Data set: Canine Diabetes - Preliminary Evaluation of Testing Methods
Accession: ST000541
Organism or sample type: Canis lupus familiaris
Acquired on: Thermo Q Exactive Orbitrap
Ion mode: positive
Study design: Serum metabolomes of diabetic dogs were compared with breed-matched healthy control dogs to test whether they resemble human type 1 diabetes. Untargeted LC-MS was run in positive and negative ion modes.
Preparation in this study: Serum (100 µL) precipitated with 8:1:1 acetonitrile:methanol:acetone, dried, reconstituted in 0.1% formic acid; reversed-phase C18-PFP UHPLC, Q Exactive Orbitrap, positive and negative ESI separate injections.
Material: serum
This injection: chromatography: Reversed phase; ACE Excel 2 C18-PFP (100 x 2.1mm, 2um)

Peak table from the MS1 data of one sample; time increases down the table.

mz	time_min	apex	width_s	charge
371.0126	0.81	1.9e5	1	-
178.0243	0.81	1.1e6	2	-
243.0031	0.81	8.3e5	2	-
189.0335	0.81	6.1e5	2	-
119.5156	0.81	4.1e5	2	-
187.0294	0.81	3.9e5	1	-
178.0890	0.81	2.5e5	1	-
177.1591	0.81	2.4e5	2	-
292.1020	0.81	1.8e5	2	-
140.0291	0.81	1.2e6	2	-
81.5205	0.81	4.7e5	2	-
113.0330	0.81	3.9e5	3	-
260.0580	0.81	3.4e5	1	-
105.0673	0.81	2.4e5	2	-
83.0490	0.81	2.1e5	5	-
184.0633	0.81	2.0e5	2	-
180.0684	0.81	2.0e5	2	-
244.0783	0.81	1.8e5	2	-
202.0382	0.82	1.8e5	1	-
189.0228	0.82	1.8e5	1	-
258.9751	0.82	1.7e5	2	-
115.0868	0.82	1.3e6	2	-
81.0334	0.82	2.6e5	2	-
191.1020	0.82	7.4e5	2	-
140.5383	0.82	4.6e5	2	-
111.0439	0.82	4.2e5	8	-
91.0275	0.82	3.6e5	2	-
177.0865	0.82	3.4e5	2	-
192.0460	0.82	2.8e5	1	-
338.1548	0.82	2.0e5	2	-
162.1119	0.82	1.9e5	1	-
131.5332	0.82	1.4e6	2	-
143.0412	0.82	9.0e5	2	-
165.0754	0.82	4.9e5	4	-
122.5277	0.82	3.7e5	3	-
264.9996	0.82	2.9e5	2	-
127.1113	0.82	2.2e5	1	-
266.1232	0.82	2.1e5	2	-
185.1531	0.82	1.7e5	1	-
204.0293	0.83	6.2e5	2	-
249.0273	0.83	5.4e5	2	-
130.5252	0.83	3.4e5	5	-
74.0233	0.83	2.4e5	2	-
243.1825	0.83	2.3e5	1	-
246.1804	0.83	2.1e5	1	-
74.0712	0.83	1.9e5	1	-
275.1340	0.83	8.2e5	1	-
231.0102	0.83	7.2e5	3	-
173.0417	0.83	4.4e5	3	-
111.0551	0.83	4.2e5	3	-
156.0262	0.83	4.1e5	2	-
156.0629	0.83	3.2e5	2	-
71.0727	0.83	2.9e5	1	-
119.0696	0.83	2.7e5	3	-
233.0625	0.83	2.3e5	2	-
133.0495	0.83	7.9e5	3	-
226.0549	0.83	6.4e5	4	-
143.0700	0.83	2.6e5	19	-
117.5359	0.83	1.8e5	1	-
218.1130	0.83	1.8e5	1	-
124.5251	0.84	2.8e5	1	-
123.0438	0.84	2.2e5	17	-
147.0650	0.84	1.1e6	7	-
160.0341	0.84	7.9e5	2	-
139.5308	0.84	7.5e5	8	-
149.9399	0.84	3.6e5	6	-
151.0390	0.84	2.8e5	6	-
125.0595	0.84	2.3e5	18	-
118.0531	0.84	4.3e5	2	-
206.1128	0.84	3.6e5	2	-
192.5752	0.84	2.7e5	2	-
247.1393	0.84	2.5e5	1	-
262.1022	0.84	2.5e5	1	-
205.0814	0.85	1.2e6	2	-
200.0227	0.85	5.9e5	2	-
152.0423	0.85	4.0e5	1	-
89.0345	0.85	2.9e5	6	-
92.5222	0.85	2.9e5	16	-
112.0503	0.85	8.3e5	2	-
384.1432	0.85	3.0e5	1	-
215.9950	0.85	2.6e5	1	-
154.0264	0.85	2.4e5	2	-
257.0735	0.85	1.2e6	2	-
211.0431	0.85	9.5e5	2	-
172.9561	0.85	3.8e5	16	-
365.1044	0.85	2.4e5	2	-
227.1134	0.85	2.0e5	1	-
147.0220	0.86	1.0e6	2	-
81.5205	0.86	8.9e5	6	-
188.1022	0.86	6.7e5	2	-
198.0251	0.86	3.4e5	3	-
273.0476	0.86	2.0e5	1	-
258.1191	0.86	1.8e5	1	-
246.1440	0.86	1.2e6	2	1
88.0756	0.86	7.3e5	6	-
103.0500	0.86	5.1e5	3	-
151.0470	0.86	4.9e5	2	-
127.0752	0.86	4.1e5	87	-
335.0932	0.86	2.8e5	2	-
155.1063	0.86	1.8e5	17	-
199.0627	0.86	7.5e5	2	-
221.0449	0.86	2.5e5	2	-
124.5254	0.86	1.8e5	2	-
161.0917	0.87	1.1e6	2	-
217.1541	0.87	6.0e5	2	1
143.5268	0.87	3.1e5	2	-
191.1384	0.87	2.0e5	1	-
330.1389	0.87	1.9e5	2	-
166.1067	0.87	1.9e5	2	-
254.1490	0.87	6.9e5	1	-
249.1551	0.87	3.9e5	2	-
125.0959	0.87	3.4e5	29	-
88.0756	0.87	9.5e5	2	1
189.0864	0.87	2.2e5	2	-
100.0287	0.87	2.2e5	3	-
170.0786	0.87	1.7e5	2	-
158.9611	0.88	9.9e5	18	-
106.0862	0.88	5.3e5	2	-
135.9451	0.88	2.8e5	17	-
186.9558	0.88	2.6e5	15	-
183.0758	0.88	4.0e5	2	1
154.0584	0.88	3.2e5	3	-
136.0425	0.89	8.1e5	2	-
138.0786	0.89	4.1e5	2	-
100.0327	0.89	2.5e5	3	-
144.9916	0.89	1.7e5	3	-
152.0372	0.89	1.4e6	2	1
133.0736	0.89	5.8e5	2	-
88.0392	0.89	2.8e5	7	-
98.0574	0.89	6.1e5	3	-
152.1408	0.89	2.7e5	2	-
226.0813	0.90	2.3e5	3	-
157.5363	0.90	2.1e5	3	-
130.0859	0.90	6.1e5	3	-
207.1699	0.90	3.1e5	1	-
214.0509	0.90	2.3e5	2	-
143.0813	0.90	1.3e6	3	1
99.0552	0.90	3.3e5	311	-
70.0125	0.91	1.0e6	6	-
131.0813	0.91	4.8e5	2	-
160.0710	0.91	3.1e5	2	-
148.0151	0.91	2.3e5	2	-
90.0913	0.91	1.8e5	2	-
212.1000	0.91	1.7e5	2	-
245.1601	0.91	1.7e5	2	-
211.0431	0.91	1.3e6	3	-
143.5263	0.91	1.0e6	2	-
152.0220	0.91	3.4e5	3	-
231.1444	0.91	2.7e5	6	-
134.5212	0.91	2.1e5	2	-
143.0561	0.91	8.1e5	3	-
198.0179	0.91	4.8e5	2	-
140.0289	0.91	2.4e5	3	-
143.9585	0.91	1.9e5	20	-
128.5209	0.92	9.7e5	2	-
86.0712	0.92	4.5e5	2	-
123.5940	0.92	3.7e5	3	-
164.0373	0.92	2.9e5	2	-
152.5837	0.92	2.9e5	2	-
71.0240	0.92	2.7e5	3	-
206.0878	0.92	1.0e6	3	-
173.0915	0.92	4.5e5	3	-
243.0028	0.92	2.8e5	3	-
139.0624	0.92	2.5e5	3	-
186.0869	0.92	2.4e5	2	-
157.0856	0.92	2.0e5	17	-
137.5262	0.92	5.5e5	3	-
136.5074	0.92	4.5e5	2	-
106.0496	0.92	2.3e5	2	-
180.9894	0.92	2.0e5	14	-
144.9918	0.92	1.9e5	10	-
116.1065	0.92	1.7e5	4	-
184.0939	0.93	7.4e5	3	1
141.0906	0.93	3.2e5	23	-
200.9953	0.93	2.5e5	11	-
155.0339	0.93	2.3e5	3	-
184.0598	0.93	1.8e5	3	-
119.5160	0.93	1.8e5	2	-
279.1907	0.93	1.7e5	2	-
70.0125	0.93	9.3e5	10	-
323.2167	0.93	4.4e5	2	1
108.5364	0.93	2.6e5	5	-
274.0913	0.93	1.9e5	3	-
145.0349	0.93	1.7e5	13	-
163.1094	0.93	5.6e5	2	-
146.0807	0.93	4.3e5	2	-
110.0085	0.93	1.7e5	15	-
97.0759	0.94	3.1e5	2	-
111.0392	0.94	2.5e5	11	-
120.0235	0.94	4.0e5	19	-
89.0345	0.94	2.8e5	304	-
177.9795	0.94	1.8e5	10	-
210.0602	0.94	4.5e5	2	-
114.1001	0.94	2.3e5	1	-
139.9819	0.95	7.3e5	20	-
166.0257	0.95	4.4e5	2	2
168.0321	0.95	2.9e5	2	-
215.0156	0.95	2.0e5	2	-
184.9850	0.95	6.3e5	24	-
82.0263	0.95	2.0e5	14	-
157.0606	0.95	7.4e5	2	1
176.9714	0.95	2.5e5	11	-
197.0892	0.96	3.9e5	2	-
112.0756	0.96	3.7e5	2	-
139.0751	0.96	2.0e5	14	-
70.0649	0.96	1.7e5	4	-
132.0654	0.96	6.6e5	3	-
186.9804	0.96	2.5e5	21	-
178.5813	0.96	2.1e5	2	2
100.0289	0.96	1.9e5	10	-
104.0341	0.97	2.8e5	3	-
201.0614	0.97	4.3e5	2	-
143.0813	0.98	1.3e6	2	1
190.0818	0.98	3.3e5	3	-
282.1177	0.98	2.2e5	2	-
109.5204	0.99	6.4e5	3	-
118.5257	0.99	3.2e5	4	-
103.0389	0.99	1.4e6	3	1
143.0312	0.99	2.9e5	2	-
205.0014	0.99	2.7e5	4	-
181.0527	0.99	2.0e5	2	-
233.1238	0.99	1.4e6	2	1
115.0753	0.99	5.2e5	83	1
156.0407	0.99	3.3e5	3	-
212.1025	1.00	2.6e5	2	-
239.1230	1.00	1.0e6	2	1
165.1229	1.00	2.8e5	3	-
231.0105	1.00	1.9e5	8	-
113.0708	1.01	4.3e5	2	-
185.0302	1.01	3.9e5	2	-
261.1050	1.01	2.7e5	2	-
166.0835	1.01	5.3e5	2	1
134.0809	1.01	3.1e5	4	-
259.0048	1.01	2.2e5	3	-
158.0026	1.02	4.5e5	20	-
150.0139	1.02	3.7e5	15	-
100.0327	1.02	3.3e5	10	-
228.0972	1.02	1.8e5	2	-
109.0317	1.02	9.6e5	2	1
225.1227	1.02	3.3e5	2	-
131.0136	1.02	2.9e5	2	-
102.0337	1.03	8.0e5	16	-
229.1289	1.03	3.6e5	2	1
130.0861	1.03	3.2e5	4	-
122.0189	1.04	4.9e5	21	-
125.0708	1.04	5.0e5	3	-
128.0189	1.04	4.0e5	16	1
189.1229	1.04	3.4e5	2	-
143.0813	1.04	7.8e5	3	-
125.5153	1.04	1.7e5	3	-
146.0445	1.05	9.1e5	3	1
116.5100	1.05	3.5e5	2	-
128.0340	1.05	3.4e5	3	-
200.0969	1.05	5.1e5	2	2
157.0104	1.05	2.2e5	2	-
106.0498	1.06	3.2e5	2	-
129.0257	1.06	1.0e6	2	-
117.5180	1.06	5.1e5	2	-
123.0258	1.06	2.6e5	2	-
170.0419	1.06	2.6e5	3	-
145.1084	1.06	2.4e5	2	-
138.5994	1.06	2.2e5	2	-
295.0950	1.07	5.6e5	2	1
158.0446	1.07	2.3e5	2	-
125.0233	1.07	2.1e5	3	-
175.0709	1.07	1.2e6	3	1
126.0661	1.07	1.1e6	2	-
226.1095	1.07	6.0e5	1	-
98.9842	1.07	2.4e5	11	-
178.0529	1.07	1.7e5	4	-
189.0729	1.08	2.5e5	1	-
163.0416	1.08	1.9e5	2	-
139.5220	1.08	3.1e5	2	-
249.1072	1.08	4.6e5	2	-
246.0897	1.08	3.2e5	2	-
242.0762	1.08	2.7e5	2	-
197.0527	1.09	5.3e5	2	-
219.0077	1.09	2.5e5	1	-
162.9972	1.09	1.9e5	15	-
230.0953	1.09	2.7e5	2	-
198.1232	1.09	2.2e5	2	-
292.1495	1.09	2.2e5	2	-
252.0767	1.09	1.8e5	1	-
81.5206	1.09	9.1e5	15	-
131.1175	1.09	6.2e5	2	-
180.0683	1.09	3.2e5	2	-
218.0104	1.10	3.7e5	3	-
245.1602	1.10	2.0e5	1	-
70.0125	1.10	8.6e5	1	-
319.1165	1.10	5.1e5	2	-
116.0526	1.10	2.2e5	92	-
203.0518	1.11	1.1e6	3	-
162.0501	1.11	5.6e5	3	-
202.0383	1.11	8.8e5	3	-
148.0961	1.11	6.3e5	2	-
100.0752	1.11	4.1e5	3	-
235.1647	1.11	4.1e5	2	-
273.1108	1.11	3.2e5	1	-
146.0921	1.11	2.3e5	2	-
101.0598	1.11	1.4e6	3	-
390.1894	1.11	4.8e5	2	-
73.0778	1.11	2.5e5	2	-
335.0883	1.11	1.9e5	2	-
73.0884	1.11	1.7e5	2	-
88.0869	1.12	2.2e5	2	-
100.5151	1.12	1.9e5	2	-
220.0487	1.12	1.9e5	3	-
161.9689	1.12	1.8e5	4	-
121.0274	1.13	2.6e5	2	-
217.1178	1.13	1.1e6	2	1
205.0015	1.13	3.4e5	2	-
239.0996	1.13	2.7e5	2	-
255.0964	1.13	2.4e5	2	-
143.0315	1.13	2.2e5	2	-
125.0024	1.13	1.8e5	3	-
109.5206	1.13	7.3e5	2	-
118.5254	1.13	4.3e5	3	-
130.0079	1.13	3.0e5	20	-
79.5195	1.13	1.7e5	3	-
70.0125	1.14	8.9e5	4	-
135.9451	1.14	2.7e5	4	-
182.0781	1.14	1.7e5	1	-
160.0964	1.14	1.2e6	2	1
91.0274	1.14	6.2e5	20	-
126.9980	1.14	2.2e5	15	-
176.0912	1.14	2.2e5	2	-
129.1019	1.14	1.2e6	2	1
180.9893	1.14	1.7e5	7	-
102.9702	1.15	1.2e6	25	-
84.9596	1.15	8.5e5	25	-
148.0601	1.15	7.8e5	2	-
126.0661	1.15	4.6e5	2	-
120.9805	1.15	4.6e5	7	-
220.0922	1.15	4.1e5	2	-
150.0140	1.15	3.8e5	3	-
139.0752	1.15	1.8e5	81	-
226.1100	1.15	1.7e5	2	-
99.0032	1.15	2.3e5	19	-
128.0816	1.15	9.1e5	2	1
116.9665	1.15	2.9e5	4	-
136.9530	1.16	6.7e5	19	-
153.0655	1.16	5.8e5	2	-
92.5222	1.16	2.3e5	4	-
260.1233	1.16	1.7e5	2	-
126.0522	1.16	8.8e5	2	1
242.1127	1.16	2.6e5	2	-
200.9952	1.16	1.7e5	7	-
198.0867	1.16	1.7e5	3	-
176.1025	1.17	1.2e6	2	1
124.5256	1.17	4.0e5	2	-
133.0494	1.17	6.8e5	2	-
151.0597	1.18	1.1e6	2	1
173.0917	1.18	2.4e5	2	-
168.0862	1.18	2.0e5	2	-
140.0316	1.18	9.6e5	2	-
188.0913	1.18	4.4e5	1	-
190.9632	1.18	3.8e5	3	-
100.0391	1.18	3.8e5	8	-
170.0419	1.18	2.4e5	2	-
142.0861	1.18	2.1e5	2	-
255.1080	1.19	9.9e5	2	1
203.1133	1.19	8.7e5	2	-
76.0393	1.19	5.4e5	2	-
201.0065	1.19	2.2e5	3	-
185.9840	1.19	1.7e5	3	-
110.0123	1.19	6.1e5	3	-
128.9857	1.19	5.4e5	3	-
219.0169	1.19	3.4e5	3	-
265.0224	1.19	3.0e5	3	-
174.0757	1.19	2.9e5	2	-
237.0274	1.19	2.2e5	3	-
159.0135	1.19	2.2e5	3	-
201.0649	1.19	2.1e5	1	-
162.0756	1.19	2.0e5	2	-
232.0486	1.19	1.7e5	2	-
139.5309	1.19	8.3e5	3	-
155.0281	1.19	5.5e5	3	2
205.1177	1.19	5.1e5	2	-
112.5257	1.19	5.0e5	3	-
119.5193	1.19	3.4e5	3	-
131.0273	1.19	3.0e5	3	-
225.0343	1.19	2.7e5	3	-
283.0409	1.19	1.9e5	2	-
251.0334	1.19	1.8e5	3	-
94.5151	1.20	1.3e6	3	-
188.0226	1.20	1.3e6	3	1
153.0135	1.20	6.9e5	3	-
146.9962	1.20	5.4e5	3	-
187.1073	1.20	5.3e5	2	-
176.0914	1.20	3.1e5	2	-
104.0220	1.20	3.0e5	3	-
85.5096	1.20	3.0e5	3	-
177.0240	1.20	2.8e5	3	-
153.0762	1.20	2.0e5	1	-
171.0241	1.20	1.9e5	3	-
85.0648	1.20	1.7e5	16	-
106.5247	1.20	1.7e5	3	-
170.0121	1.20	1.2e6	3	1
233.9814	1.20	1.1e6	3	1
152.0015	1.20	7.8e5	3	1
